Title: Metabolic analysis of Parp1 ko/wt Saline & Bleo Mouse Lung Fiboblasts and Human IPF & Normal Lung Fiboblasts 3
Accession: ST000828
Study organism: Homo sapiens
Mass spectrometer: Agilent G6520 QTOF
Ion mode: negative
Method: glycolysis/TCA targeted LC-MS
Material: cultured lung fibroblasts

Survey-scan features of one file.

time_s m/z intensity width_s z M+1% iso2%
191 1080.012 4.9e2 49 - - -
192 233.150 5.7e2 11 - - -
192 286.100 5.6e2 36 - - -
192 143.032 5.0e2 29 - - -
192 177.042 4.9e2 10 - - -
193 443.137 8.3e2 25 - - -
193 271.083 5.5e2 40 - - -
193 146.024 4.9e2 12 - - -
194 298.998 8.0e2 13 - - -
194 413.227 5.8e2 20 - - -
195 982.298 6.2e2 20 - - -
196 284.269 1.1e3 30 - - -
196 349.014 6.3e2 33 - - -
196 307.195 6.3e2 13 - - -
197 208.935 7.8e2 11 - - -
197 282.248 5.3e2 10 - - -
197 131.034 5.3e2 39 - - -
197 387.018 4.9e2 11 - - -
198 340.996 6.4e2 21 - - -
198 158.124 5.0e2 11 - - -
199 305.016 7.0e2 9 - - -
199 305.250 6.1e2 6 - - -
199 858.978 5.1e2 26 - - -
199 152.931 5.0e2 9 - - -
200 305.020 9.4e2 18 - - -
200 1036.061 5.5e2 42 - - -
200 255.090 5.1e2 7 - - -
200 274.053 4.8e2 8 - - -
201 263.055 8.5e2 22 - - -
201 796.015 7.8e2 5 - - -
201 981.679 5.9e2 8 - - -
201 213.185 5.8e2 14 - - -
202 171.101 1.2e3 42 - - -
203 143.032 5.7e2 7 - - -
204 994.029 8.7e2 58 - - -
204 305.246 6.2e2 11 - - -
204 757.981 5.9e2 44 - - -
205 211.069 8.8e2 9 - - -
205 897.019 8.1e2 48 - - -
205 223.022 7.5e2 21 - - -
205 1010.024 5.7e2 43 - - -
206 380.992 4.8e2 12 - - -
207 796.020 7.2e2 88 - - -
208 311.169 4.9e2 14 - - -
209 443.137 1.2e3 76 - - -
209 435.082 9.0e2 55 - - -
209 309.176 8.0e2 7 - - -
209 353.196 5.3e2 13 - - -
209 388.820 5.2e2 18 - - -
210 339.199 8.9e2 12 - - -
210 274.050 4.9e2 11 - - -
211 475.223 6.6e2 13 - - -
211 994.025 6.4e2 9 - - -
213 210.932 5.3e2 23 - - -
215 279.231 5.4e2 21 - - -
216 349.015 8.0e2 62 - - -
216 263.051 5.8e2 10 - - -
216 150.932 5.1e2 12 - - -
218 177.041 7.1e2 21 - - -
219 968.995 7.3e2 29 - - -
219 347.006 6.8e2 26 - - -
219 257.234 5.4e2 14 - - -
219 286.104 5.4e2 34 - - -
220 1031.013 9.8e2 82 - - -
220 357.929 6.2e2 20 - - -
220 985.003 5.4e2 23 - - -
220 469.945 5.2e2 30 - - -
220 1005.003 4.8e2 16 - - -
221 152.934 6.3e2 12 - - -
221 183.003 6.2e2 6 - - -
221 858.967 5.4e2 9 - - -
222 191.055 1.2e3 75 - - -
222 269.242 7.2e2 11 - - -
222 179.057 6.1e2 12 - - -
223 239.060 5.7e2 20 - - -
223 305.247 4.9e2 18 - - -
225 253.220 1.0e3 9 - - -
226 339.326 1.2e3 15 - - -
227 297.151 8.3e2 15 - - -
227 223.023 6.7e2 4 - - -
227 131.031 5.3e2 7 - - -
227 392.014 4.8e2 8 - - -
228 143.034 8.5e2 37 - - -
228 158.081 4.9e2 12 - - -
229 92.927 6.1e2 8 - - -
230 225.081 6.3e2 19 - - -
230 1006.986 5.0e2 10 - - -
230 1005.016 4.9e2 24 - - -
231 297.154 8.3e2 7 - - -
231 183.007 6.2e2 17 - - -
232 305.020 9.1e2 6 - - -
232 997.276 5.8e2 8 - - -
233 293.174 5.9e2 5 - - -
234 208.070 1.2e3 42 - - -
234 481.963 4.9e2 20 - - -
235 241.216 1.2e3 67 - - -
235 249.972 7.6e2 15 - - -
237 235.179 9.1e2 13 - - -
238 1031.015 9.5e2 127 - - -
238 71.014 6.9e2 35 - - -
239 984.978 5.1e2 8 - - -
240 235.176 9.4e2 6 - - -
240 357.930 7.5e2 28 - - -
240 994.032 6.4e2 32 - - -
241 253.216 1.1e3 64 - - -
241 303.230 5.3e2 20 - - -
242 137.034 5.5e2 9 - - -
243 116.971 1.1e3 74 - - -
243 249.150 9.9e2 19 - - -
243 531.096 5.0e2 9 - - -
244 235.181 9.8e2 5 - - -
244 131.034 7.5e2 36 - - -
244 994.021 6.8e2 28 - - -
244 430.128 5.1e2 55 - - -
245 271.083 5.9e2 13 - - -
245 509.350 5.2e2 16 - - -
246 319.238 1.1e3 13 - - -
246 365.265 9.6e2 19 - - -
246 185.153 5.8e2 13 - - -
247 286.273 9.2e2 16 - - -
247 297.274 5.8e2 14 - - -
247 481.958 4.9e2 14 - - -
248 312.043 1.2e3 37 - - -
248 152.932 7.1e2 30 - - -
248 179.056 6.5e2 18 - - -
249 149.044 9.8e2 24 - - -
249 130.086 7.4e2 26 - - -
249 381.249 6.3e2 21 - - -
250 417.070 7.7e2 17 - - -
250 1040.317 5.6e2 5 - - -
251 1010.019 5.3e2 19 - - -
251 151.049 4.8e2 23 - - -
251 293.177 4.8e2 19 - - -
252 223.019 8.0e2 32 - - -
253 435.084 6.5e2 30 - - -
254 211.067 7.8e2 17 - - -
254 593.976 6.4e2 18 - - -
254 1036.072 5.6e2 19 - - -
254 388.813 4.9e2 11 - - -
254 352.856 4.8e2 28 - - -
255 349.018 7.7e2 17 - - -
255 235.182 7.6e2 15 - - -
255 603.952 7.3e2 11 - - -
255 179.052 7.2e2 10 - - -
255 225.078 5.7e2 15 - - -
255 242.174 4.9e2 18 - - -
256 235.178 8.6e2 26 - - -
257 270.252 1.0e3 15 - - -
257 388.819 5.8e2 6 - - -
258 130.088 8.7e2 32 - - -
258 314.042 5.9e2 39 - - -
258 210.930 5.1e2 19 - - -
260 198.069 7.2e2 5 - - -
260 138.019 7.1e2 71 - - -
261 305.018 8.9e2 41 - - -
261 199.170 8.1e2 16 - - -
261 1006.985 5.0e2 40 - - -
262 299.008 7.6e2 7 - - -
263 174.991 7.8e2 69 - - -
263 968.998 7.1e2 22 - - -
263 469.944 5.8e2 16 - - -
263 1176.221 5.1e2 8 - - -
264 135.046 5.7e2 13 - - -
264 481.963 5.3e2 48 - - -
265 176.987 1.0e3 52 - - -
265 177.036 6.3e2 16 - - -
265 305.246 6.1e2 22 - - -
265 340.998 4.9e2 10 - - -
265 293.180 7.9e2 19 - - -
265 262.061 4.9e2 14 - - -
265 280.976 4.9e2 9 - - -
266 198.066 1.3e3 18 - - -
266 208.932 8.1e2 26 - - -
267 208.072 1.2e3 34 - - -
267 941.002 1.1e3 142 - - -
267 417.071 7.3e2 16 - - -
267 143.036 5.0e2 9 - - -
269 347.006 6.8e2 39 - - -
269 92.928 5.6e2 13 - - -
269 989.010 5.1e2 17 - - -
269 1022.041 4.8e2 29 - - -
270 177.042 8.6e2 21 - - -
270 757.979 6.7e2 32 - - -
270 312.040 6.4e2 20 - - -
271 357.931 9.6e2 33 - - -
271 271.085 6.2e2 16 - - -
271 340.993 5.8e2 6 - - -
271 983.287 5.5e2 5 - - -
271 593.977 5.4e2 19 - - -
271 866.004 4.9e2 17 - - -
273 330.917 5.6e2 36 - - -
273 142.020 5.2e2 22 - - -
274 171.101 9.9e2 41 - - -
274 969.011 6.1e2 12 - - -
276 265.148 6.9e2 21 - - -
277 228.202 7.4e2 28 - - -
278 391.017 8.8e2 25 - - -
278 152.935 5.9e2 12 - - -
278 280.979 5.1e2 12 - - -
278 312.906 5.1e2 5 - - -
279 603.961 7.7e2 10 - - -
279 211.065 5.7e2 14 - - -
279 194.905 5.3e2 11 - - -
279 173.956 5.3e2 18 - - -
280 286.101 4.9e2 38 - - -
281 325.016 5.2e2 9 - - -
282 435.080 8.9e2 7 - - -
282 299.003 8.3e2 25 - - -
283 239.130 4.8e2 12 - - -
284 181.000 5.9e2 7 - - -
285 429.123 1.1e3 23 - - -
285 269.244 9.0e2 29 - - -
285 177.040 7.7e2 11 - - -
285 293.176 6.2e2 24 - - -
285 347.010 6.0e2 28 - - -
286 194.908 6.2e2 5 - - -
286 185.153 5.4e2 19 - - -
286 242.171 5.3e2 6 - - -
286 332.911 5.0e2 19 - - -
287 208.069 1.2e3 15 - - -
287 150.933 5.5e2 15 - - -
289 417.075 7.6e2 8 - - -
289 232.922 7.3e2 17 - - -
289 116.073 5.8e2 68 - - -
289 352.855 4.9e2 18 - - -
290 435.086 6.7e2 8 - - -
290 297.241 6.0e2 12 - - -
291 391.013 7.4e2 6 - - -
291 897.009 7.1e2 4 - - -
291 271.086 5.6e2 17 - - -
292 253.216 9.7e2 79 - - -
292 249.972 6.8e2 32 - - -
292 305.245 6.1e2 20 - - -
292 345.086 5.1e2 36 - - -
293 312.042 5.0e2 7 - - -
293 174.956 4.8e2 12 - - -
294 136.890 8.2e2 43 - - -
294 177.039 7.9e2 17 - - -
294 1006.973 5.5e2 12 - - -
295 138.017 6.7e2 11 - - -
296 129.088 9.7e2 14 - - -
296 211.065 6.2e2 18 - - -
296 197.061 5.0e2 35 - - -
297 263.053 9.8e2 39 - - -
297 223.022 8.1e2 21 - - -
297 796.017 6.3e2 8 - - -
297 130.993 5.2e2 11 - - -
298 305.016 9.2e2 41 - - -
298 150.039 5.3e2 16 - - -
299 235.179 1.0e3 62 - - -
299 332.916 5.5e2 23 - - -
300 330.920 1.0e3 18 - - -
300 232.925 7.2e2 13 - - -
300 213.185 5.6e2 16 - - -
300 200.175 4.8e2 6 - - -
301 121.029 1.1e3 11 - - -
301 968.995 6.5e2 24 - - -
302 693.970 9.7e2 113 - - -
302 897.019 7.2e2 57 - - -
303 757.980 5.2e2 36 - - -
304 449.097 6.0e2 50 - - -
305 176.990 9.9e2 18 - - -
305 469.943 5.7e2 27 - - -
305 303.234 5.0e2 14 - - -
306 828.987 5.8e2 46 - - -
306 257.925 5.0e2 20 - - -
308 187.096 5.6e2 81 - - -
308 180.992 5.0e2 6 - - -
310 116.972 8.0e2 10 - - -
310 299.253 6.4e2 6 - - -
312 232.923 1.2e3 23 - - -
312 269.240 6.2e2 8 - - -
312 357.927 5.6e2 9 - - -
313 435.081 1.2e3 46 - - -
313 211.132 6.4e2 8 - - -
314 150.932 5.5e2 20 - - -
314 969.010 5.1e2 6 - - -
315 391.014 8.7e2 18 - - -
315 274.051 7.3e2 26 - - -
315 365.028 4.9e2 25 - - -
316 150.040 6.8e2 12 - - -
316 152.933 5.1e2 30 - - -
317 999.017 7.7e2 99 - - -
317 1036.066 6.1e2 63 - - -
317 271.158 5.5e2 8 - - -
318 177.039 7.4e2 11 - - -
319 246.046 1.1e3 33 - - -
319 225.079 5.5e2 50 - - -
320 223.021 8.8e2 60 - - -
320 286.909 6.8e2 30 - - -
320 271.084 6.1e2 18 - - -
321 330.918 1.2e3 42 - - -
321 208.072 1.1e3 17 - - -
321 1043.049 4.9e2 19 - - -
322 325.011 5.7e2 16 - - -
322 603.962 5.6e2 15 - - -
323 311.169 5.2e2 24 - - -
324 232.921 1.1e3 7 - - -
324 269.241 6.8e2 10 - - -
324 130.084 5.8e2 16 - - -
325 305.020 7.3e2 8 - - -
325 194.904 7.3e2 21 - - -
325 173.959 4.9e2 13 - - -
326 92.928 5.9e2 38 - - -
326 211.064 5.6e2 11 - - -
327 183.007 5.1e2 7 - - -
328 263.054 1.0e3 21 - - -
328 177.038 5.9e2 16 - - -
328 211.133 4.8e2 8 - - -
329 113.022 7.2e2 14 - - -
329 234.003 5.2e2 8 - - -
330 183.004 7.6e2 31 - - -
331 262.060 7.7e2 15 - - -
331 313.038 6.3e2 10 - - -
332 312.906 8.6e2 14 - - -
332 130.087 7.4e2 58 - - -
332 194.907 6.2e2 13 - - -
333 193.055 1.3e3 10 - - -
333 176.986 8.5e2 24 - - -
333 305.017 8.4e2 18 - - -
334 263.052 9.3e2 19 - - -
335 884.003 6.2e2 54 - - -
335 177.042 5.3e2 8 - - -
336 232.923 8.2e2 6 - - -
336 269.246 6.2e2 36 - - -
337 121.031 1.1e3 31 - - -
337 176.990 9.4e2 15 - - -
337 299.006 7.5e2 11 - - -
337 180.999 6.8e2 31 - - -
337 265.147 5.7e2 54 - - -
337 345.085 5.2e2 17 - - -
338 780.026 1.1e3 205 - - -
338 449.096 5.8e2 26 - - -
339 274.050 7.8e2 38 - - -
339 242.174 5.6e2 20 - - -
339 185.153 5.2e2 14 - - -
340 116.971 1.1e3 44 - - -
340 299.001 8.1e2 15 - - -
340 142.022 5.9e2 33 - - -
340 593.969 5.4e2 4 - - -
340 250.038 5.3e2 18 - - -
341 267.162 6.6e2 29 - - -
341 286.913 4.9e2 14 - - -
342 171.101 1.1e3 15 - - -
342 235.179 9.4e2 12 - - -
342 293.175 8.8e2 23 - - -
342 603.962 5.7e2 7 - - -
343 194.906 8.4e2 8 - - -
343 257.922 7.5e2 20 - - -
343 225.080 5.2e2 17 - - -
343 151.045 5.1e2 9 - - -
345 274.053 8.3e2 33 - - -
345 982.287 6.8e2 5 - - -
345 897.015 5.8e2 17 - - -
346 177.042 7.0e2 7 - - -
346 603.954 6.6e2 14 - - -
346 101.023 5.9e2 15 - - -
346 757.975 5.7e2 16 - - -
346 481.962 5.2e2 21 - - -
346 152.937 5.2e2 12 - - -
346 116.074 5.1e2 33 - - -
346 305.246 5.0e2 32 - - -
347 174.989 8.1e2 49 - - -
347 357.930 7.7e2 37 - - -
347 388.818 5.8e2 17 - - -
347 250.037 5.4e2 10 - - -
348 380.991 5.7e2 12 - - -
349 593.977 5.4e2 15 - - -
352 1036.068 5.0e2 4 - - -
353 136.891 6.4e2 60 - - -
353 158.123 5.6e2 10 - - -
353 1006.979 5.4e2 28 - - -
355 121.034 1.3e3 27 - - -
355 232.925 1.2e3 88 - - -
355 281.250 1.1e3 21 - - -
355 1176.232 7.2e2 98 - - -
355 305.250 6.2e2 9 - - -
356 253.219 7.0e2 9 - - -
356 1080.007 6.5e2 20 - - -
356 113.020 5.9e2 9 - - -
356 262.059 5.8e2 15 - - -
356 1034.985 5.8e2 50 - - -
357 1062.016 1.3e3 59 - - -
357 1046.006 9.3e2 82 - - -
357 709.941 6.6e2 29 - - -
357 469.943 5.7e2 7 - - -
357 345.087 5.0e2 15 - - -
357 345.009 4.9e2 5 - - -
358 994.027 8.9e2 99 - - -
358 968.995 7.7e2 19 - - -
358 828.988 7.5e2 31 - - -
359 234.005 5.4e2 17 - - -
360 241.075 5.2e2 22 - - -
361 330.918 1.1e3 39 - - -
361 332.919 6.3e2 11 - - -
361 286.106 5.6e2 38 - - -
362 209.069 1.2e3 8 - - -
362 263.052 1.2e3 66 - - -
362 171.100 6.9e2 6 - - -
363 199.172 9.3e2 10 - - -
